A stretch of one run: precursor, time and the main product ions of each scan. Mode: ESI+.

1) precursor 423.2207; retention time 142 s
m/z	423.2189	405.1794	421.2224	405.1020	189.1008	219.1439	117.0684	165.1036	318.1029	327.1001	284.0726	337.0951	363.0647	158.0025	207.0573	159.0757	410.2378	404.0191	407.1692	118.0781	257.0482	264.0537	310.6636	408.0278	305.1416	319.1126	269.0063	361.2882	276.7196	398.8125	209.0627	239.1184	380.1615	421.1885	214.1427	353.0017
int	100	68	12	10	9	9	9	9	9	9	8	8	8	7	7	7	6	6	6	6	6	6	6	6	6	6	5	5	5	5	5	5	5	5	5	5

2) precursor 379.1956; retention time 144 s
m/z	379.1932	347.1692	377.1398	319.1426	361.1435	250.0638	219.1778	180.9093	193.0412	151.1538	248.1340	110.0570	258.8687	316.9485	342.9146	344.9888	169.0990	245.0248	320.1139	177.0021	229.9501	362.1524	178.0561	287.9025	292.0684	293.0629	348.1577	89.0574	251.0866	313.2009	360.1589	133.9682	158.0268	268.0598	335.0968	374.7261
int	100	29	16	6	6	4	4	4	3	3	3	3	3	3	3	3	3	3	3	3	3	3	3	3	3	3	3	2	2	2	2	2	2	2	2	2

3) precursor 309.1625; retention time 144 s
m/z	309.1609	211.0832	184.0631	292.1556	183.0545	307.1607	253.1183	200.0560	212.0650	117.0800	185.0714	166.1212	240.0889	96.0470	291.1617	208.8335	240.0470	115.0511	199.0814	153.0425	199.0593	114.0907	116.0680	221.0749	98.9745	164.0348	280.9945	191.0709	195.0532	249.1093	281.1229	263.1197	181.0624	227.0797	239.1480	293.0968
int	100	8	6	6	4	4	3	3	3	3	3	3	3	3	3	2	2	2	2	2	2	2	2	2	2	2	2	2	2	2	2	2	2	2	2	2

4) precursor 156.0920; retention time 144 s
m/z	156.0916	108.0419	146.0575	127.0497	109.0466	145.0479	82.0626	136.1089	128.0589	109.0995	95.0724	119.0694	132.0310	118.0615	124.9988
int	100	13	13	12	10	7	7	6	5	5	5	5	5	4	4

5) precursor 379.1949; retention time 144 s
m/z	379.1938	347.1707	377.1414	348.1743	174.9263	239.0535	226.9110	81.0318	207.1131	217.0467	360.1986	261.1153	366.9972	163.0263	291.1170	280.1641	215.0666	286.9373	332.1373	343.0811	377.1721	161.0136	115.9621	196.1335	197.0095	311.9387	168.9722	276.9816	347.0802	349.0361	146.0784	164.1074	173.0585	358.8070	116.0684	349.1673
int	100	39	12	8	6	5	5	5	5	5	5	5	5	4	4	4	4	4	4	4	4	4	4	4	3	3	3	3	3	3	3	3	3	3	3	3

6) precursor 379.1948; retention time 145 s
m/z	379.1980	377.1694	347.1688	355.0460	142.0286	290.1375	210.1167	336.1472	355.1982	131.0626	215.9984	296.2097	348.1743	350.6556	359.1743	188.9631	226.1239	369.0115	377.0477	228.2047	360.1618	126.0502	211.9370	202.0760	225.0029	303.3564	361.1767	191.1160	219.1078	151.0228	217.1036	253.1451	288.8247	323.1212
int	100	11	10	10	7	6	6	6	6	5	5	5	5	5	5	5	5	5	4	4	4	4	4	4	4	4	4	3	3	3	3	3	3	3

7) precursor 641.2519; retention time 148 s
m/z	371.2282	133.0859	89.0599	372.2285	177.1122	271.0324	156.0119	221.1380	283.1717	272.0317	373.2313	265.1631
int	100	26	23	15	14	12	10	4	3	2	2	2

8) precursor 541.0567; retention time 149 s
m/z	271.0320	156.0111	272.0341	273.0259	157.0162	92.0498	116.0267	293.0035	108.0430	342.0675
int	100	54	17	13	5	4	4	3	3	2

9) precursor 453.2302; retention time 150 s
m/z	453.2310	435.2189	451.2208	436.2226	409.1710	251.0793	365.1454	256.1538	168.0818	252.1473	299.1469	437.2187	320.1308	321.1165	395.1090	451.0911	191.1009	427.1295	181.1084	246.1470	350.1151	448.3158	229.1006	261.0082	436.1606	224.0764	416.1413	435.1439	441.2311	103.9828	223.1507	338.1024	389.2193	159.0652	192.9953	237.0446
int	100	33	10	9	4	3	3	2	2	2	2	2	2	2	2	1	1	1	1	1	1	1	1	1	1	1	1	1	1	1	1	1	1	1	1	1

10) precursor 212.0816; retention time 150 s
m/z	212.0812	161.0666	117.0373	182.0604	174.0723	126.0455	182.9781	125.0442	177.0593	189.0452	183.0744	119.0039	153.0951	148.0594
int	100	51	21	16	14	11	10	9	9	9	8	7	7	7

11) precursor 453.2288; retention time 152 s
m/z	453.2289	435.2202	451.2050	436.2268	330.1005	437.2427	451.1586	233.0789	190.9704	321.1277	451.3080	179.0003	313.8403	407.2727	223.8125	194.9530	284.1328	409.1578	434.2190	197.0489	260.0377	293.0594	397.1837	340.1758	272.0824	298.1163	338.0462	393.0179	335.0899	411.8527	426.0804	247.0979	313.1829	385.0448	428.0817	449.5475
int	100	47	24	15	7	6	6	6	5	5	5	5	4	4	4	4	4	4	4	4	4	4	4	4	3	3	3	3	3	3	3	3	3	3	3	3

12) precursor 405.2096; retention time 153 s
m/z	405.2045	347.1768	349.1836	389.0647	109.0996	165.1047	296.0118	115.0739	225.0260	357.3230	387.1726	306.2083	352.0050	261.0893	363.2223	233.0905	350.9988	191.1033	209.0327	227.0851	257.2489	274.1211	385.1247	119.0863	372.2269	262.0619	319.1281	362.1927	388.1534	117.9964	403.1586	193.9682	403.1976	287.1435	332.1118	351.1913
int	100	73	51	37	30	29	28	27	26	26	26	25	25	25	25	24	24	23	23	23	23	23	23	22	22	21	21	21	21	20	20	19	19	17	17	15

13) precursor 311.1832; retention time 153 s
m/z	175.0968	87.0450	309.1314	146.0567	89.0587	294.1758	266.1251	234.1296	201.0679	292.1057	151.0322	309.1918	149.0268	288.0813	289.0311	121.0336	218.0973	274.1055	161.0090	283.0452	233.0628	133.0891	137.0938	200.0646	294.1464	95.0836	264.0915	281.1377	181.0906	185.0664	95.0482	189.9877	227.8471	287.9261	164.0445	175.0611
int	100	83	82	72	66	66	62	57	55	54	52	52	49	48	48	46	46	45	43	43	40	37	37	37	37	35	35	35	34	34	32	32	32	32	31	31

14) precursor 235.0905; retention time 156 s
m/z	235.0916	147.0381	213.0811	182.0580	205.0176	160.0449	138.0322	89.0591	183.0596	204.0713	205.0941	161.0610	156.0428	207.0356	231.0385	162.9933	146.0376	125.0244	221.0549	178.9975	117.9805	133.0227	147.0071	163.0145	174.0724	168.0453	207.0582	221.0073	178.0885	178.0075	189.0464	223.0378
int	100	45	19	17	17	16	11	11	10	8	8	7	7	6	6	6	6	5	5	5	5	5	5	5	5	4	4	4	4	4	3	3

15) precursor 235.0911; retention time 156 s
m/z	235.0921	183.0782	147.0370	160.0455	205.0920	168.0529	161.0659	182.0604	205.0181	196.0850	215.0755	144.9136	146.0415	225.0282	149.0335	207.0514	204.9812	204.0699	152.0561	187.1464	117.0378	223.0277	169.9224	160.9868	149.0521	217.0934	171.0510	196.9427	206.0208	212.9468	181.0368	115.0054	163.0246	134.9586	203.0216	131.0840
int	100	44	31	30	24	24	23	23	23	15	11	10	10	10	9	9	9	8	8	8	8	7	7	7	7	7	6	6	6	6	6	6	6	5	5	5

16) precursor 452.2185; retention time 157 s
m/z	452.2184	393.2094	394.2126
int	100	52	10

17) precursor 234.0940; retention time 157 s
m/z	234.0951	183.0780	161.0650	147.0343	139.0521	207.0537	146.0398	148.0434	205.0877	211.0742	137.0430	150.0310	160.0623	162.0686	168.0569	206.0037	189.0370	203.0839	222.0197	170.9406	181.0364	91.0529	127.0053	131.9729	174.0632	179.0047	203.0189	223.0307	205.0161	216.1085	177.0378	187.8849	195.1003	221.0137	132.9816	168.9828
int	100	53	20	9	8	8	7	6	6	6	6	6	6	6	6	6	6	5	5	5	4	4	4	4	4	4	4	4	4	4	3	3	3	3	3	2

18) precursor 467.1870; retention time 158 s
m/z	465.1943	467.1880	407.1866	408.1938	435.2283	349.1855	259.1031	181.0427	359.0293	409.1797	207.0533	125.0201	410.2068	410.7328	408.9498	133.1042	265.0964	131.0572	259.0799	335.1701	349.1496	365.1373	464.3478	379.1683	393.2092	433.1873	439.9884
int	100	40	12	7	7	5	4	4	3	3	3	3	3	2	2	2	2	2	2	2	2	2	2	2	2	2	2

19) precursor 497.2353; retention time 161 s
m/z	497.2362	495.2392	249.1200	277.1021	270.0027	87.0416	393.2033	494.2337	303.6879
int	100	32	1	1	1	1	1	1	1

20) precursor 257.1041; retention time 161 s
m/z	257.1030	205.0157	147.0393	182.0589	204.0731	249.0446	179.0033	89.0583	161.0481	231.0314	206.0200	160.0462	207.0176	247.0535	141.0340	235.0910	133.0871	169.0537	153.0442	183.0578	111.1268	226.0802	116.9609	146.0444	90.0037	131.0747	205.0666	161.1157	204.0426	138.0384	250.0542	230.0830	189.0039	248.0352
int	100	46	38	16	14	14	11	10	9	8	8	7	7	6	6	6	6	5	5	5	5	5	5	5	5	5	5	5	5	4	4	4	4	4

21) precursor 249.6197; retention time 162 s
m/z	227.1027	205.0921	207.0537	233.0713	183.0781	163.0282	145.0192	161.0643	181.0348	174.0741	189.0429	139.0554	204.8655	228.1046	187.0274	196.0865	160.0624	218.1020	148.0545	205.0405	126.0444	171.0822	248.1000	190.0488
int	100	35	34	31	28	23	19	17	17	17	15	9	7	6	6	6	6	6	5	5	5	5	5	4

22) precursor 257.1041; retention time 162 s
m/z	257.1024	147.0374	182.0593	160.0460	146.0431	133.0857	178.9995	205.0200	204.0711	235.0871	206.0206	138.0303	183.0657	205.0813	137.0318	160.0254	250.0473	203.0763	139.0497	159.1154	186.1066	174.0762	203.0208	209.1212	168.0556	104.0804	161.9754	240.1938	134.9717	170.0527	214.8828	233.0407	195.1210	227.1064	254.9158	155.0494
int	100	68	49	44	22	21	18	16	16	16	15	14	13	11	10	10	10	9	9	9	8	8	8	8	8	7	7	7	6	6	6	6	6	6	6	6

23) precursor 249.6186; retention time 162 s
m/z	227.1040	207.0550	205.0917	233.0684	163.0286	161.0649	189.0442	145.0180	181.0419	183.0768	174.0799	196.0834	139.0499	205.0380	225.0657	148.0569	193.0351	82.0079
int	100	52	51	36	32	31	18	16	15	10	8	8	7	7	5	5	5	4

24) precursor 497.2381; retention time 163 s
m/z	495.2412	497.2368	437.2353	438.2379
int	100	14	13	3

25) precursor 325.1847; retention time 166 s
m/z	325.1887	164.0704	182.0823	136.0752	307.1786	183.0851	165.0725	84.0894	210.0953	126.0928	160.0804	186.0885	296.0844	252.1244	323.1076	185.0879	278.1573	137.0787	124.1023	184.0736	221.0727	254.1409	289.0782	107.0374	124.0797	265.0815	265.1042	127.0999	145.0707	199.0885	267.1554	147.1233	268.1006	105.0305	198.0928	226.0603
int	100	83	45	27	26	12	7	6	6	6	6	6	5	5	5	5	4	4	4	4	4	4	4	4	4	4	4	3	3	3	3	3	3	3	3	3

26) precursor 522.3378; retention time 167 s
m/z	503.3064	520.3337	133.0859	89.0595	504.3095	177.1122	221.1387	505.3117	87.0435	522.3376	265.1639	459.2814	309.1918	90.0632	178.1154	134.0887
int	100	91	50	47	23	23	6	5	4	4	4	4	3	3	2	2

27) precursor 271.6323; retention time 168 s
m/z	249.1176	251.0809	227.1029	207.0542	233.0693	183.0794	189.0450	196.0863	161.0652	163.0270	240.1128	174.0738	218.0996	89.0589	181.0357	205.0932	225.0659	195.0557	139.0520	140.0543	141.0684	114.0457	211.0498	196.0492	126.0434	175.0719	156.0101	167.8972	196.1518	231.0539
int	100	60	55	44	43	40	39	38	35	23	21	17	14	14	13	11	9	8	7	7	7	6	6	6	6	5	5	5	4	4

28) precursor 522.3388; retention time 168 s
m/z	503.3061	520.3333	133.0859	89.0593	177.1122	504.3102	221.1390	505.3114	522.3383	265.1641	134.0895	459.2792	87.0442	309.1897	90.0629	415.2529	271.1302	178.1142	175.0957
int	100	88	50	47	23	22	8	6	5	4	4	3	3	3	2	2	2	2	2

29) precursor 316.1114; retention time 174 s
m/z	316.1144	149.0704	168.0472	136.0770	154.0876	137.0827	283.1284	182.0635	225.0823	169.0608	182.0414	282.1298	143.0241	151.0073	297.1837	120.0616	155.0897	150.0752	196.1322	210.1000	135.1169	170.0353	285.0983	296.2201	314.0560	182.9993	235.0798	239.0286	138.8992	138.0955	241.1013	270.1057	180.0341	240.1023	297.1069	159.0898
int	100	47	42	28	20	16	12	11	10	6	6	6	6	5	5	5	5	5	5	5	4	4	4	4	4	4	4	4	4	4	4	4	3	3	3	3

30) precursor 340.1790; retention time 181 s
m/z	340.1787	338.1741	89.0598	166.0914	188.1025	133.0842	337.6709	177.1137	338.6712	164.0734	302.7722	219.0784
int	100	5	2	2	2	1	1	1	1	1	1	1

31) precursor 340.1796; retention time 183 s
m/z	340.1799	89.0610	338.1771	134.0903	188.1067	317.1575	124.0803	189.1445	190.0468	87.0419	144.0796	163.0308	205.1099	235.1712	301.0776	232.1259	205.0614	126.0910	166.0905	200.9931	222.1240	224.1534	233.0621	221.1353	262.0391	133.0728	222.0570	187.0841	131.0614	131.1078	138.9856	285.1946
int	100	3	2	2	2	1	1	1	1	1	1	1	1	1	1	1	1	1	1	1	1	1	1	1	1	1	1	1	1	1	1	1

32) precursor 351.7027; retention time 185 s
m/z	89.0592	166.0909	133.0852	144.0768	177.1124	188.1046	210.1184	221.1404	283.1772	232.1305	351.7017	254.1422	107.0700	173.0782	131.0694	309.1927	90.0628	134.0891	261.1339	175.0909	265.1578	331.1762	178.1130	87.0436	189.1024	307.1314
int	100	51	48	39	35	30	11	10	7	5	5	4	4	4	4	4	3	3	3	3	3	3	3	2	2	2

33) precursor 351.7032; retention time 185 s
m/z	89.0593	144.0771	133.0849	166.0905	188.1031	177.1124	210.1170	221.1376	232.1317	90.0631	134.0903	283.1718	107.0693	254.1417	233.1305	329.1823	167.0880	265.1640	179.1166	131.0715	222.1387	87.0409	188.0575	217.1073	239.1445	341.2239	309.1937	351.7011
int	100	89	75	61	40	33	22	16	11	11	8	8	5	4	4	4	4	3	3	3	3	3	3	3	3	3	3	3

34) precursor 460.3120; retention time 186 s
m/z	460.3069	443.2821	89.0587	117.0921	133.0837	87.0459	161.1222	221.1369	131.0764	219.0685	134.0896	267.1805	329.8440	168.0852	255.0980	287.2143	344.2039	345.2030	458.1057	249.1675	202.1147	458.0681	244.1280	311.2064	444.2769	458.2472	269.2065	177.0895	358.1932	209.1279	250.1427	443.2394	153.0658	269.0847	376.0916	392.1714
int	100	77	70	51	42	30	17	17	15	15	15	14	13	12	12	12	12	12	12	11	11	11	10	10	10	10	10	9	9	9	9	9	9	9	9	9

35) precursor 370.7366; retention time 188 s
m/z	89.0595	133.0857	177.1121	221.1372	155.1001	199.1237	188.1022	80.0545	243.1541	144.0766	369.1813	102.0674	166.0907	362.2218	124.0822	134.0899	210.1160	265.1675	283.1731	168.1089	178.1141	111.0736	175.0956	362.7227	146.0931	160.0758	239.1536	164.1054	318.1942	87.0422	340.2080	173.1113
int	100	93	61	33	21	18	14	13	13	12	11	10	9	9	8	7	7	6	5	4	4	4	4	3	3	3	3	3	3	3	3	2

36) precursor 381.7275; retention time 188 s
m/z	89.0594	133.0854	188.1033	210.1162	144.0766	373.2126	166.0907	177.1112	232.1297	221.1389	254.1426	199.1264	362.2237	373.7151	80.0555	362.7237	207.0537	374.2213	321.1255	178.1186	283.1793	265.1715	189.1053	359.1822	134.0956	365.1544	251.0773	175.0963	196.0871	102.0690	329.1844
int	100	88	49	36	35	34	28	26	18	13	12	11	9	9	7	7	6	6	5	5	5	5	5	5	4	4	4	4	4	4	4

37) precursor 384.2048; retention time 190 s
m/z	384.2048	89.0578	133.0867	144.0766	382.1928	373.7090	166.0910	177.1133	232.1296	347.1765	90.0620	381.7118	321.1198	132.1563	283.1767	145.0789	221.1486	277.9177	188.1030	236.7931	359.6867	382.4606	87.0429	210.1062
int	100	12	9	4	3	3	3	2	2	2	2	1	1	1	1	1	1	1	1	1	1	1	1	1

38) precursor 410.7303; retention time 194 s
m/z	89.0589	133.0878	173.0828	305.1609	210.1159	195.0966	268.0801	147.0333	182.0431	349.2182	103.0372	358.1855	270.1124	409.1902	177.1126	393.2103	151.0723	163.0963	203.0707	341.7003	335.1432	391.2312	103.0727	181.0580	205.0001	297.0553	104.0399	164.1078	261.1262	289.1433	306.6657	351.1430	408.2015
int	100	45	40	22	21	18	18	17	16	16	16	16	15	15	15	15	14	14	14	14	14	14	14	14	14	14	13	13	13	13	13	13	13

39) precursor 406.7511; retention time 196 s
m/z	133.0862	89.0583	177.1133	155.1008	102.0669	124.0812	134.0906	80.0543	163.0958	265.1786	221.1385	87.0457	142.0900	243.1547	178.1148	109.1065	368.9655	393.2009	90.0651	131.0680	187.1174	387.0976	166.0849	178.0226	389.1355	103.0349	135.0893	175.1044	230.1679	136.0674	305.1544	387.2037	117.0536	170.1165	102.0936	209.0525
int	100	72	52	28	22	10	9	8	7	7	7	7	7	6	6	5	5	5	5	5	5	5	4	4	4	4	4	4	4	4	4	4	4	4	4	4

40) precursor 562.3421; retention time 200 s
m/z	562.3468	546.3137	131.0698	545.3228	133.0841	103.0395	221.1332	192.1777	522.2485	554.2166	560.3531	134.0886	560.2675	207.0536	207.0744	285.9194	370.2212	537.2465	184.1282	157.0942	528.2635	415.2564	278.9711	519.9738	531.2522	211.1549	279.0043	281.0041	415.3876	437.1571	532.1071	227.1225	239.0337	249.0633	548.2323	184.1026
int	100	27	23	22	19	18	13	12	11	11	11	11	11	10	10	10	10	10	10	9	9	9	8	8	8	8	8	8	8	8	8	8	7	7	7	7

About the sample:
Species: Homo sapiens
Acquired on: maXis
Study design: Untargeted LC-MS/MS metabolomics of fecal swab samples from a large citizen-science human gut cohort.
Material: feces
Clinical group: unhealthy (not otherwise specified)
Extract: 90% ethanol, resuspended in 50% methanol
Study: AmericanGut3K dataset
